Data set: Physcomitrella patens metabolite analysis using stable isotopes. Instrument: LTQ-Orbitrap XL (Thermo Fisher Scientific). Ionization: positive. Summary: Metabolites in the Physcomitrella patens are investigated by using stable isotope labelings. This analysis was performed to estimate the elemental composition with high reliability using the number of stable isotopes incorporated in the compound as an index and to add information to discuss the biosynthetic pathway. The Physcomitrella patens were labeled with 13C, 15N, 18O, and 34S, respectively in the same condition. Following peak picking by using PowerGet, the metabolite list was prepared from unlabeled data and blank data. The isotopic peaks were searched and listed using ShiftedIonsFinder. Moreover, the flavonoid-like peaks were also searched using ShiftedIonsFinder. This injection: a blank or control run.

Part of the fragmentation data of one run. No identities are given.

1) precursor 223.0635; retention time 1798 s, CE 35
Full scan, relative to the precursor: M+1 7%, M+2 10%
183.123 : 4; 184.092 : 10; 207.104 : 6; 209.014 : 100; 211.094 : 11

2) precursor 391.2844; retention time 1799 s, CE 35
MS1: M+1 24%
149.041 : 100; 150.060 : 3; 167.002 : 20; 278.931 : 46; 279.978 : 4; 297.124 : 6; 298.123 : 8; 299.062 : 5; 309.033 : 5; 327.025 : 28; 328.165 : 6; 329.129 : 4; 345.100 : 14; 346.978 : 4; 355.130 : 5; 372.183 : 11; 372.999 : 9; 374.079 : 6

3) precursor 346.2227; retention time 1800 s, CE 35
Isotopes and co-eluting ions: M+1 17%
123.035 : 9; 154.831 : 11; 183.219 : 17; 189.180 : 8; 212.920 : 6; 225.189 : 8; 241.043 : 11; 265.304 : 17; 283.158 : 100; 285.924 : 6; 300.375 : 23; 301.186 : 63; 311.345 : 6; 325.120 : 6; 325.889 : 6; 328.035 : 57; 328.948 : 10; 340.230 : 7

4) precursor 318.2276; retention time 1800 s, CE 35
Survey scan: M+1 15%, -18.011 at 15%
99.134 : 5; 113.073 : 5; 123.042 : 7; 137.088 : 13; 159.121 : 5; 174.983 : 5; 215.042 : 13; 237.172 : 9; 253.931 : 5; 254.963 : 99; 271.978 : 12; 272.986 : 100; 276.095 : 5; 277.062 : 23; 290.158 : 7; 300.023 : 25; 301.000 : 29; 311.680 : 8

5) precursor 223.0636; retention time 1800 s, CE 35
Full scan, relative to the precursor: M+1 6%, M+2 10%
179.189 : 2; 183.029 : 3; 184.079 : 8; 207.174 : 7; 209.050 : 100; 211.049 : 10

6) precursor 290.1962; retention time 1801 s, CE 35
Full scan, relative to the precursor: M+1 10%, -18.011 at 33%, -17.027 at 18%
112.087 : 9; 127.016 : 20; 146.952 : 10; 171.185 : 17; 176.161 : 16; 184.994 : 19; 198.234 : 13; 213.115 : 13; 216.114 : 15; 226.863 : 67; 237.282 : 10; 243.928 : 23; 245.132 : 57; 248.927 : 100; 254.954 : 43; 267.039 : 19; 272.143 : 90; 272.948 : 74

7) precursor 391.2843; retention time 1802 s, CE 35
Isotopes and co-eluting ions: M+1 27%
148.996 : 100; 150.124 : 4; 167.143 : 17; 259.941 : 10; 260.768 : 15; 278.928 : 40; 297.145 : 3; 297.941 : 9; 309.362 : 6; 327.126 : 20; 328.081 : 5; 328.866 : 4; 345.021 : 8; 346.256 : 6; 347.054 : 6; 355.107 : 4; 372.329 : 9; 373.221 : 8

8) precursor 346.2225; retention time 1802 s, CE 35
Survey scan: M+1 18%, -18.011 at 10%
123.078 : 6; 125.091 : 5; 169.213 : 7; 174.111 : 6; 187.076 : 6; 195.166 : 9; 227.286 : 6; 241.244 : 6; 243.078 : 9; 265.274 : 28; 283.100 : 100; 297.166 : 6; 300.187 : 24; 301.043 : 79; 328.070 : 54; 328.873 : 19; 330.036 : 5; 337.218 : 6

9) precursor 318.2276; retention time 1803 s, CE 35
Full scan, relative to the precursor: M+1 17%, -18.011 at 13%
123.021 : 19; 137.130 : 9; 141.185 : 14; 155.110 : 6; 159.130 : 11; 161.199 : 4; 169.087 : 6; 177.063 : 6; 179.180 : 4; 214.952 : 35; 237.159 : 7; 255.024 : 98; 272.212 : 19; 272.885 : 100; 277.003 : 17; 294.955 : 5; 299.831 : 18; 300.805 : 18

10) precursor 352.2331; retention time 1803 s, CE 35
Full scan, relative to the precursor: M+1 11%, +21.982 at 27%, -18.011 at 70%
113.024 : 17; 117.079 : 11; 123.129 : 17; 137.049 : 7; 157.892 : 8; 179.136 : 10; 204.914 : 7; 239.174 : 9; 265.826 : 13; 289.108 : 87; 294.257 : 7; 307.165 : 34; 311.047 : 27; 329.120 : 7; 333.709 : 18; 334.338 : 100; 335.388 : 10; 352.234 : 7

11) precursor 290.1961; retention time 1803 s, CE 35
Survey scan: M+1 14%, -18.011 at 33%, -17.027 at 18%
142.026 : 10; 147.023 : 21; 169.161 : 12; 171.017 : 13; 172.185 : 23; 176.921 : 6; 185.209 : 27; 226.961 : 89; 232.003 : 9; 244.977 : 89; 246.174 : 12; 249.054 : 100; 253.149 : 7; 262.153 : 14; 272.156 : 98; 272.960 : 60; 278.239 : 16; 278.942 : 7

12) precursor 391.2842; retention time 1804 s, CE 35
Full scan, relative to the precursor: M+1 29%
149.045 : 100; 150.035 : 5; 167.027 : 28; 259.877 : 10; 260.724 : 13; 278.961 : 41; 297.071 : 4; 297.974 : 7; 299.178 : 8; 309.275 : 7; 327.150 : 16; 329.145 : 5; 344.900 : 15; 346.002 : 5; 347.061 : 8; 372.057 : 7; 372.963 : 7; 373.840 : 6

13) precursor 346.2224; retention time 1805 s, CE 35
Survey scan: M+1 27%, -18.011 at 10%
167.193 : 7; 169.120 : 20; 183.158 : 15; 225.078 : 12; 237.147 : 7; 241.212 : 14; 242.926 : 19; 254.934 : 10; 265.097 : 30; 267.120 : 8; 283.060 : 100; 293.175 : 7; 300.096 : 31; 300.981 : 74; 305.077 : 8; 328.015 : 45; 329.007 : 14; 337.212 : 19

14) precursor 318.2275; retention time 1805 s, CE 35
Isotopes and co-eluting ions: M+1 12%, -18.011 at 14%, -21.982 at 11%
94.998 : 8; 97.079 : 10; 137.113 : 10; 158.976 : 6; 179.105 : 6; 214.879 : 23; 219.059 : 5; 237.279 : 10; 239.097 : 4; 254.947 : 96; 272.065 : 24; 273.039 : 100; 277.041 : 20; 283.000 : 6; 290.007 : 5; 300.145 : 26; 301.006 : 24; 309.124 : 5

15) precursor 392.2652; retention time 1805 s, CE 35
123.017 : 21; 141.120 : 8; 149.019 : 100; 150.123 : 52; 167.202 : 20; 167.854 : 22; 189.217 : 10; 260.942 : 14; 261.849 : 9; 279.271 : 18; 280.115 : 29; 286.910 : 8; 311.297 : 18; 314.850 : 8; 329.094 : 67; 347.076 : 66; 350.734 : 12; 374.234 : 48

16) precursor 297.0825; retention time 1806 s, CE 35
279.176 : 14; 281.099 : 100

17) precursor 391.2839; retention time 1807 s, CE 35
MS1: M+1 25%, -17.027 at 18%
123.154 : 4; 149.108 : 100; 167.097 : 22; 259.839 : 9; 278.909 : 39; 296.912 : 5; 298.018 : 7; 299.028 : 7; 309.127 : 6; 311.163 : 4; 327.038 : 21; 328.273 : 6; 329.099 : 5; 345.020 : 18; 347.020 : 4; 372.068 : 6; 373.045 : 9; 374.146 : 4

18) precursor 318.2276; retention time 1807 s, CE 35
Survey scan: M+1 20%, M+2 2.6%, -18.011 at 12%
98.999 : 5; 115.151 : 4; 123.134 : 6; 137.064 : 12; 151.165 : 3; 157.132 : 7; 159.035 : 12; 195.153 : 4; 214.834 : 19; 237.015 : 15; 254.883 : 60; 272.213 : 13; 272.990 : 100; 274.097 : 5; 277.062 : 15; 290.303 : 5; 300.245 : 16; 300.908 : 13

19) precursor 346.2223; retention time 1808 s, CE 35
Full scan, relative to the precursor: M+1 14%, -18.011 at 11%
100.982 : 6; 123.157 : 6; 155.072 : 12; 157.951 : 6; 171.183 : 9; 225.035 : 11; 241.188 : 7; 247.105 : 15; 265.291 : 16; 268.201 : 10; 283.123 : 100; 300.275 : 12; 300.992 : 58; 305.130 : 10; 310.265 : 18; 318.224 : 7; 328.175 : 48; 329.142 : 13

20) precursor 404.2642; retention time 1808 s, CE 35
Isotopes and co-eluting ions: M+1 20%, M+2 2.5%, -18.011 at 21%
123.138 : 5; 197.023 : 5; 199.043 : 4; 203.067 : 4; 227.069 : 4; 237.893 : 4; 241.035 : 5; 245.296 : 4; 283.272 : 9; 301.189 : 4; 305.220 : 5; 322.956 : 16; 325.155 : 6; 341.166 : 100; 359.190 : 29; 363.127 : 5; 386.230 : 24; 387.027 : 7

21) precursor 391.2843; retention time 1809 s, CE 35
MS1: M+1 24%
149.024 : 100; 150.035 : 5; 167.020 : 19; 278.990 : 30; 280.009 : 3; 296.983 : 4; 297.978 : 9; 299.163 : 9; 309.164 : 4; 327.086 : 19; 328.167 : 6; 345.179 : 8; 346.057 : 3; 346.998 : 5; 349.990 : 3; 372.362 : 6; 373.208 : 7; 374.408 : 5

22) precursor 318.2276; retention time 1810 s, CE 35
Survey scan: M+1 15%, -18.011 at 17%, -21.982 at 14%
97.029 : 14; 123.131 : 14; 125.075 : 6; 137.028 : 14; 141.113 : 15; 155.150 : 9; 178.960 : 9; 212.903 : 5; 214.962 : 28; 237.210 : 12; 253.770 : 7; 255.077 : 100; 272.103 : 20; 272.989 : 98; 277.166 : 6; 283.196 : 5; 300.010 : 28; 301.070 : 35

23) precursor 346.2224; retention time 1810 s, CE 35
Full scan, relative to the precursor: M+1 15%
141.186 : 9; 181.178 : 8; 183.023 : 7; 223.145 : 15; 225.178 : 13; 227.064 : 7; 241.230 : 21; 242.756 : 17; 265.256 : 19; 282.999 : 100; 300.357 : 40; 301.122 : 61; 302.047 : 6; 304.142 : 8; 315.116 : 6; 328.042 : 53; 329.214 : 33; 334.926 : 7

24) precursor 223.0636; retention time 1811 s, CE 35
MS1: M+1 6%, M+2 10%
183.987 : 7; 207.165 : 5; 209.008 : 100; 211.077 : 10

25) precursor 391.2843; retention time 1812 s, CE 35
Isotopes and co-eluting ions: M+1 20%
123.102 : 4; 149.076 : 100; 150.015 : 4; 167.014 : 29; 260.167 : 8; 260.816 : 10; 278.979 : 40; 297.022 : 5; 298.065 : 11; 299.202 : 6; 309.226 : 7; 326.988 : 27; 328.016 : 5; 328.985 : 6; 345.038 : 10; 347.051 : 4; 372.065 : 7; 373.038 : 9

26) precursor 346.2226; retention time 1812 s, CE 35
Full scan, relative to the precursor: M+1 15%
123.149 : 8; 183.041 : 11; 185.048 : 5; 193.226 : 6; 204.974 : 6; 207.232 : 5; 223.132 : 8; 241.264 : 7; 265.173 : 10; 283.105 : 100; 299.710 : 10; 300.960 : 80; 311.342 : 9; 319.170 : 6; 326.013 : 5; 328.099 : 47; 331.031 : 6; 337.081 : 10

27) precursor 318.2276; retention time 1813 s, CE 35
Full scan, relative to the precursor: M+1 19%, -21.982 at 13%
95.022 : 8; 121.065 : 4; 123.091 : 13; 125.133 : 4; 155.151 : 7; 177.166 : 6; 183.126 : 4; 214.852 : 39; 217.261 : 4; 218.949 : 5; 237.220 : 13; 239.022 : 10; 254.270 : 16; 254.987 : 100; 273.114 : 93; 283.042 : 6; 300.071 : 44; 300.919 : 30

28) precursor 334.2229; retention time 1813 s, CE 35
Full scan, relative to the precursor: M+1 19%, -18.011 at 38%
111.027 : 15; 115.038 : 9; 123.108 : 15; 138.993 : 15; 141.051 : 7; 157.002 : 25; 171.182 : 13; 187.080 : 48; 213.197 : 11; 219.085 : 17; 229.087 : 14; 253.027 : 18; 271.225 : 97; 288.775 : 100; 292.815 : 23; 310.388 : 8; 316.164 : 38; 316.941 : 43

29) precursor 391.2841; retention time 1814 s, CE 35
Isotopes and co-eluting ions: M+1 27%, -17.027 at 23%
148.985 : 100; 149.985 : 6; 166.970 : 24; 268.889 : 6; 278.913 : 40; 280.058 : 4; 298.082 : 7; 299.007 : 9; 309.182 : 7; 326.982 : 28; 327.983 : 7; 329.114 : 8; 345.039 : 15; 347.059 : 6; 349.034 : 5; 372.182 : 12; 373.098 : 10; 374.190 : 6

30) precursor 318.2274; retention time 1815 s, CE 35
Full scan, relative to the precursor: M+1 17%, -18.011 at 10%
109.068 : 4; 123.137 : 10; 127.096 : 4; 131.099 : 5; 137.140 : 12; 141.152 : 6; 158.922 : 7; 179.221 : 12; 180.941 : 4; 214.910 : 17; 239.143 : 5; 255.138 : 68; 272.957 : 100; 276.973 : 12; 282.277 : 5; 290.309 : 5; 299.973 : 16; 300.912 : 28

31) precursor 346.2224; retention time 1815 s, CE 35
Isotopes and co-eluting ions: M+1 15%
109.107 : 12; 141.098 : 6; 164.952 : 5; 183.212 : 12; 200.919 : 5; 233.897 : 5; 240.752 : 15; 253.027 : 9; 265.233 : 26; 283.062 : 84; 300.085 : 13; 301.077 : 100; 308.147 : 5; 311.034 : 6; 319.234 : 6; 328.062 : 54; 329.016 : 19; 337.201 : 6

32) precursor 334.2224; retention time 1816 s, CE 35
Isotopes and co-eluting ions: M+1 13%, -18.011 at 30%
113.044 : 58; 123.044 : 14; 137.117 : 11; 139.122 : 11; 166.195 : 16; 183.231 : 10; 186.880 : 16; 215.062 : 11; 235.121 : 10; 242.950 : 8; 270.988 : 100; 289.307 : 15; 293.146 : 27; 293.965 : 10; 299.175 : 12; 313.824 : 18; 315.997 : 44; 317.099 : 22

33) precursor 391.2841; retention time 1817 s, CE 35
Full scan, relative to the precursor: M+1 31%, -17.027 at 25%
123.128 : 3; 149.082 : 100; 150.068 : 4; 167.012 : 21; 279.034 : 44; 297.172 : 6; 297.998 : 7; 299.025 : 9; 308.994 : 6; 326.979 : 17; 328.062 : 5; 344.945 : 15; 346.107 : 4; 347.172 : 4; 348.121 : 3; 372.000 : 9; 373.142 : 13; 374.210 : 5

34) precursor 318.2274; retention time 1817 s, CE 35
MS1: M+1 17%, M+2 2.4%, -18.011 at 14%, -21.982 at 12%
123.165 : 6; 137.157 : 12; 154.965 : 8; 159.143 : 18; 179.168 : 10; 183.196 : 6; 195.192 : 5; 215.006 : 20; 237.106 : 19; 242.894 : 5; 254.929 : 100; 273.114 : 74; 274.236 : 6; 277.105 : 18; 295.042 : 7; 300.184 : 18; 301.045 : 23; 306.771 : 8

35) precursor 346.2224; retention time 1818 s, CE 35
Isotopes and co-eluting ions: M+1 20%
141.136 : 7; 169.150 : 7; 173.111 : 5; 243.118 : 10; 255.270 : 6; 265.256 : 7; 276.889 : 6; 282.994 : 100; 283.984 : 6; 301.189 : 34; 304.952 : 9; 310.035 : 18; 311.021 : 4; 314.318 : 7; 318.178 : 4; 325.773 : 6; 328.064 : 37; 329.113 : 10

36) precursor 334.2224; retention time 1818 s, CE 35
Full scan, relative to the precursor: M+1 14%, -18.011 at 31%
101.116 : 12; 123.121 : 21; 157.033 : 20; 169.210 : 17; 171.064 : 17; 186.838 : 23; 219.273 : 28; 252.863 : 18; 257.256 : 14; 260.139 : 24; 270.770 : 100; 287.896 : 10; 288.915 : 97; 292.120 : 11; 293.216 : 38; 298.361 : 11; 316.193 : 74; 316.991 : 24

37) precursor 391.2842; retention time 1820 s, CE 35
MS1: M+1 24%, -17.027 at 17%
149.037 : 100; 150.057 : 4; 166.967 : 25; 278.987 : 42; 297.058 : 4; 298.073 : 9; 299.039 : 8; 309.173 : 8; 327.107 : 18; 328.009 : 4; 329.049 : 6; 344.953 : 12; 347.011 : 4; 348.983 : 3; 372.113 : 6; 372.752 : 5; 373.356 : 3; 374.077 : 6

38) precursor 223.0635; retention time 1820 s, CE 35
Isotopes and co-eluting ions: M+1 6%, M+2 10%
184.046 : 5; 207.205 : 5; 208.175 : 3; 209.095 : 100; 211.093 : 10

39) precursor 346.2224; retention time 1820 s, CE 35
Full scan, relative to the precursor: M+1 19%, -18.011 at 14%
115.113 : 5; 163.167 : 10; 165.029 : 7; 183.149 : 13; 218.936 : 8; 223.071 : 7; 225.117 : 7; 240.881 : 5; 247.275 : 6; 265.172 : 7; 272.311 : 5; 283.057 : 88; 300.887 : 100; 304.969 : 10; 308.672 : 7; 325.785 : 10; 328.164 : 38; 329.022 : 14

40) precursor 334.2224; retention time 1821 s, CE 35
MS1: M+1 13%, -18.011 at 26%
96.931 : 8; 111.122 : 20; 113.082 : 32; 121.090 : 8; 157.119 : 21; 170.924 : 20; 217.125 : 13; 230.805 : 10; 253.097 : 9; 259.216 : 7; 270.975 : 100; 288.335 : 20; 289.049 : 50; 293.080 : 21; 293.876 : 7; 299.022 : 19; 316.071 : 79; 316.965 : 18

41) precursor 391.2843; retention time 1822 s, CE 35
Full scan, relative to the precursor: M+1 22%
148.997 : 100; 150.068 : 4; 167.078 : 25; 278.978 : 35; 280.106 : 4; 296.894 : 6; 297.895 : 6; 298.940 : 6; 309.143 : 5; 327.022 : 17; 328.202 : 4; 329.063 : 5; 344.973 : 9; 346.085 : 4; 347.106 : 5; 371.987 : 7; 373.048 : 6; 374.414 : 3

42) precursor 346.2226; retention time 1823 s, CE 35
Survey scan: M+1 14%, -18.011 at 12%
123.093 : 6; 182.996 : 5; 195.172 : 2; 199.202 : 3; 213.214 : 4; 216.093 : 4; 242.081 : 4; 242.854 : 6; 255.200 : 3; 259.323 : 3; 265.133 : 12; 269.075 : 2; 282.989 : 100; 300.924 : 69; 304.758 : 3; 310.210 : 12; 311.198 : 4; 314.782 : 3

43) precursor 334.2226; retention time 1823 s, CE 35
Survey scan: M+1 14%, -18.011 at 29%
101.088 : 13; 111.130 : 12; 112.944 : 40; 156.888 : 32; 175.095 : 12; 187.141 : 22; 195.117 : 11; 213.019 : 14; 237.276 : 10; 255.089 : 11; 256.968 : 17; 259.956 : 10; 270.970 : 100; 288.986 : 60; 293.082 : 35; 298.738 : 34; 316.059 : 81; 317.013 : 49

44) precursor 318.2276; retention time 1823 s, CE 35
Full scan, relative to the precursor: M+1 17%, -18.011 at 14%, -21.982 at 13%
97.075 : 8; 109.082 : 4; 112.989 : 3; 137.120 : 13; 141.035 : 9; 155.145 : 6; 213.117 : 5; 215.012 : 15; 219.222 : 4; 237.052 : 11; 254.916 : 90; 272.947 : 100; 276.837 : 10; 295.139 : 5; 297.282 : 4; 300.300 : 25; 301.146 : 9; 315.256 : 5

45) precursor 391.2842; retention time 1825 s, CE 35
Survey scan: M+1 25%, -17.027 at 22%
123.120 : 3; 149.077 : 100; 167.035 : 29; 278.923 : 40; 280.211 : 3; 296.977 : 4; 297.974 : 7; 298.898 : 9; 309.146 : 5; 326.935 : 21; 327.973 : 5; 328.959 : 5; 345.187 : 9; 347.031 : 4; 355.361 : 3; 371.940 : 8; 373.012 : 11; 374.188 : 4

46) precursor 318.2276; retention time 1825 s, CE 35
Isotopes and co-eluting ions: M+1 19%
97.095 : 6; 109.000 : 6; 123.134 : 17; 137.145 : 9; 155.190 : 5; 159.145 : 6; 169.217 : 7; 179.169 : 14; 214.910 : 20; 237.125 : 10; 239.053 : 9; 254.931 : 66; 272.944 : 100; 275.181 : 7; 276.959 : 14; 283.123 : 10; 300.057 : 24; 300.865 : 27

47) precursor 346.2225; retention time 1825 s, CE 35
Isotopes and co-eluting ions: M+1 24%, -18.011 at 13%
105.136 : 5; 123.146 : 10; 183.168 : 11; 184.882 : 6; 225.149 : 20; 243.076 : 11; 255.128 : 11; 255.982 : 9; 265.228 : 26; 283.003 : 100; 285.950 : 5; 297.262 : 7; 301.231 : 48; 304.899 : 17; 319.126 : 5; 323.023 : 17; 328.252 : 54; 329.262 : 20

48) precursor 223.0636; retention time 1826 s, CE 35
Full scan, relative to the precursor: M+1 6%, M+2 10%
184.081 : 6; 207.124 : 7; 208.040 : 2; 209.077 : 100; 210.950 : 12

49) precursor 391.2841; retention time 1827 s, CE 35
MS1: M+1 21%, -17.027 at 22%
149.043 : 100; 166.997 : 24; 259.955 : 13; 260.760 : 12; 278.962 : 43; 297.073 : 11; 297.979 : 9; 299.087 : 12; 309.085 : 9; 327.016 : 21; 328.102 : 5; 329.096 : 9; 345.068 : 12; 347.049 : 5; 355.061 : 5; 372.047 : 10; 373.010 : 12; 373.962 : 4

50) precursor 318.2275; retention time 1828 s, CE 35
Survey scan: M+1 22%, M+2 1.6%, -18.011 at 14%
109.128 : 7; 114.911 : 4; 123.133 : 6; 141.114 : 5; 155.183 : 4; 158.964 : 5; 197.080 : 4; 207.155 : 4; 213.031 : 4; 214.899 : 19; 237.109 : 4; 254.937 : 72; 272.836 : 100; 274.018 : 7; 277.071 : 15; 295.282 : 4; 300.333 : 27; 301.169 : 17

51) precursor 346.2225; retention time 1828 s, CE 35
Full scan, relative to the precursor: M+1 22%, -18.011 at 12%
125.088 : 5; 139.086 : 6; 155.104 : 10; 183.212 : 10; 187.201 : 8; 211.128 : 5; 224.945 : 7; 240.775 : 7; 252.897 : 6; 255.084 : 5; 265.139 : 17; 283.116 : 100; 286.317 : 16; 300.910 : 99; 305.033 : 20; 326.984 : 6; 328.233 : 40; 328.909 : 9

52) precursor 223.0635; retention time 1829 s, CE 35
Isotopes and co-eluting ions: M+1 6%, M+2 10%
183.923 : 7; 207.082 : 5; 208.223 : 4; 209.096 : 100; 211.026 : 13

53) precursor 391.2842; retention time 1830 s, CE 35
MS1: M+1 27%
149.055 : 100; 150.071 : 5; 167.000 : 23; 278.348 : 4; 278.964 : 25; 296.984 : 4; 297.950 : 10; 299.039 : 6; 309.292 : 7; 327.042 : 16; 328.087 : 5; 329.110 : 6; 344.967 : 11; 347.081 : 3; 355.060 : 3; 372.107 : 8; 373.078 : 12; 374.220 : 7

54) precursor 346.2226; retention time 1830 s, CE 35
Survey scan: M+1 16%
123.152 : 5; 125.063 : 10; 141.059 : 5; 154.979 : 7; 171.022 : 5; 183.124 : 10; 199.215 : 9; 241.145 : 13; 242.981 : 9; 254.753 : 5; 265.166 : 19; 283.103 : 100; 300.118 : 8; 301.044 : 61; 311.152 : 12; 328.161 : 35; 329.195 : 14; 332.267 : 5

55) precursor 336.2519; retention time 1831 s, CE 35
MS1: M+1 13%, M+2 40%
115.000 : 2; 121.137 : 3; 123.114 : 6; 148.163 : 3; 162.074 : 2; 219.177 : 100; 227.845 : 3; 246.004 : 3; 272.742 : 8; 289.862 : 20; 291.196 : 14; 295.050 : 9; 311.143 : 3; 317.904 : 19; 318.887 : 4; 319.968 : 3; 321.052 : 5

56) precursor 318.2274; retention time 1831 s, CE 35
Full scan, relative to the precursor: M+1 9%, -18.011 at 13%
137.113 : 11; 155.063 : 7; 158.974 : 5; 171.157 : 4; 179.140 : 2; 195.087 : 4; 236.856 : 10; 239.290 : 4; 254.853 : 72; 272.075 : 11; 273.015 : 100; 277.326 : 5; 282.125 : 3; 283.030 : 12; 290.186 : 3; 294.053 : 3; 300.011 : 22; 301.018 : 28

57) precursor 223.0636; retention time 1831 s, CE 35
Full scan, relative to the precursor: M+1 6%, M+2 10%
184.067 : 8; 207.180 : 5; 208.172 : 4; 209.082 : 100; 211.004 : 11

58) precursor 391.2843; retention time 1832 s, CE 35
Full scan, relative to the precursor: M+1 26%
123.102 : 4; 149.038 : 100; 150.030 : 7; 167.056 : 27; 261.220 : 3; 278.943 : 40; 297.183 : 5; 298.034 : 9; 298.984 : 9; 309.214 : 5; 310.267 : 4; 327.039 : 20; 328.098 : 4; 329.149 : 5; 345.003 : 10; 346.088 : 5; 372.034 : 6; 373.073 : 11

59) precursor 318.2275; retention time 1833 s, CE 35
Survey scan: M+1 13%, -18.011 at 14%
95.053 : 6; 100.966 : 4; 123.044 : 7; 137.108 : 23; 159.048 : 10; 179.200 : 5; 211.017 : 4; 214.979 : 17; 237.218 : 9; 239.238 : 4; 240.854 : 6; 255.131 : 53; 272.825 : 100; 276.831 : 10; 283.171 : 9; 294.878 : 4; 300.023 : 28; 300.831 : 23

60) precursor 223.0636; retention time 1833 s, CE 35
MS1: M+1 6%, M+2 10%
184.047 : 6; 207.092 : 4; 208.089 : 3; 209.092 : 100; 210.981 : 11

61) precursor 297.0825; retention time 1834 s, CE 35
279.257 : 10; 281.086 : 100

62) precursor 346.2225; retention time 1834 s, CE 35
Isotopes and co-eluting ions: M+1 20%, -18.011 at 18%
109.018 : 12; 145.135 : 4; 155.130 : 5; 167.181 : 4; 177.174 : 10; 197.253 : 7; 241.153 : 11; 265.210 : 12; 283.076 : 100; 287.978 : 5; 300.349 : 12; 301.082 : 45; 305.112 : 15; 310.300 : 21; 311.052 : 16; 322.799 : 6; 328.271 : 68; 329.310 : 16

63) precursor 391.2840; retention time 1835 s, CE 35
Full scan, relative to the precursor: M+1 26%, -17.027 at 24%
149.014 : 100; 150.112 : 4; 166.950 : 19; 259.737 : 4; 278.943 : 44; 297.122 : 5; 297.994 : 10; 298.912 : 8; 309.280 : 5; 327.098 : 14; 329.089 : 5; 344.305 : 4; 345.139 : 9; 346.325 : 5; 355.099 : 4; 372.159 : 11; 373.098 : 9; 374.073 : 3

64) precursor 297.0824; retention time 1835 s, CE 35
279.262 : 8; 281.101 : 100

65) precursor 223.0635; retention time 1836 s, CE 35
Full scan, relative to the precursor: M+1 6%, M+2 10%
184.054 : 6; 207.166 : 5; 209.050 : 100; 211.035 : 9

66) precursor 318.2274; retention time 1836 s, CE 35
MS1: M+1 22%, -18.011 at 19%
97.079 : 6; 101.096 : 5; 113.129 : 8; 119.132 : 4; 123.145 : 8; 137.137 : 19; 141.022 : 10; 156.998 : 4; 177.187 : 6; 215.015 : 12; 219.021 : 3; 237.113 : 9; 254.932 : 80; 272.853 : 100; 277.109 : 18; 277.865 : 4; 300.121 : 33; 301.210 : 16

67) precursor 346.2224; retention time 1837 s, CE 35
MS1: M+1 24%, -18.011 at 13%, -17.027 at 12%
137.136 : 5; 155.072 : 6; 181.136 : 6; 183.225 : 16; 209.011 : 7; 211.129 : 6; 241.099 : 6; 265.084 : 21; 282.937 : 100; 287.231 : 6; 291.336 : 6; 299.866 : 15; 300.974 : 85; 310.663 : 33; 315.045 : 5; 325.986 : 13; 328.246 : 50; 329.146 : 16

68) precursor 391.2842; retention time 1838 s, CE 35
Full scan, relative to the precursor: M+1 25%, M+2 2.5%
148.987 : 100; 150.127 : 4; 167.073 : 25; 260.204 : 11; 260.852 : 7; 278.993 : 40; 296.982 : 6; 298.037 : 9; 298.955 : 12; 309.259 : 7; 327.008 : 19; 328.285 : 9; 329.115 : 4; 344.990 : 11; 354.929 : 4; 372.070 : 5; 373.084 : 7; 374.046 : 6

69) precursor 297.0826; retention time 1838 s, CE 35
279.333 : 10; 281.073 : 100

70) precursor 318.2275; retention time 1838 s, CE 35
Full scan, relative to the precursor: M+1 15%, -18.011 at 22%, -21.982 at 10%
123.115 : 7; 137.093 : 15; 155.090 : 7; 159.092 : 12; 177.142 : 7; 179.185 : 21; 214.864 : 16; 237.278 : 10; 240.892 : 10; 254.963 : 100; 272.287 : 20; 273.046 : 98; 277.084 : 16; 278.024 : 7; 282.077 : 10; 294.938 : 11; 300.228 : 36; 301.040 : 37

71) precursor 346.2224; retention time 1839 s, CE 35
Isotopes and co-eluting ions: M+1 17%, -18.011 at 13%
123.098 : 13; 155.197 : 15; 169.196 : 16; 200.201 : 12; 205.214 : 20; 223.243 : 20; 225.188 : 25; 265.127 : 25; 266.079 : 12; 283.120 : 100; 288.083 : 10; 300.321 : 30; 301.190 : 80; 310.271 : 23; 315.187 : 18; 328.275 : 40; 329.075 : 41; 337.750 : 12

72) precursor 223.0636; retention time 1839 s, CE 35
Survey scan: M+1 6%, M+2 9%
184.080 : 6; 207.099 : 6; 209.145 : 100; 210.946 : 9

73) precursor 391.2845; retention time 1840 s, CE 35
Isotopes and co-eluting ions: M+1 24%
149.062 : 100; 166.972 : 17; 260.252 : 17; 278.972 : 36; 297.124 : 7; 298.046 : 8; 299.069 : 9; 309.171 : 6; 326.291 : 4; 327.025 : 14; 327.982 : 4; 329.070 : 5; 344.933 : 13; 347.254 : 3; 349.085 : 3; 355.094 : 3; 372.182 : 10; 373.243 : 11

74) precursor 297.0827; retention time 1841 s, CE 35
261.136 : 2; 279.135 : 14; 281.068 : 100
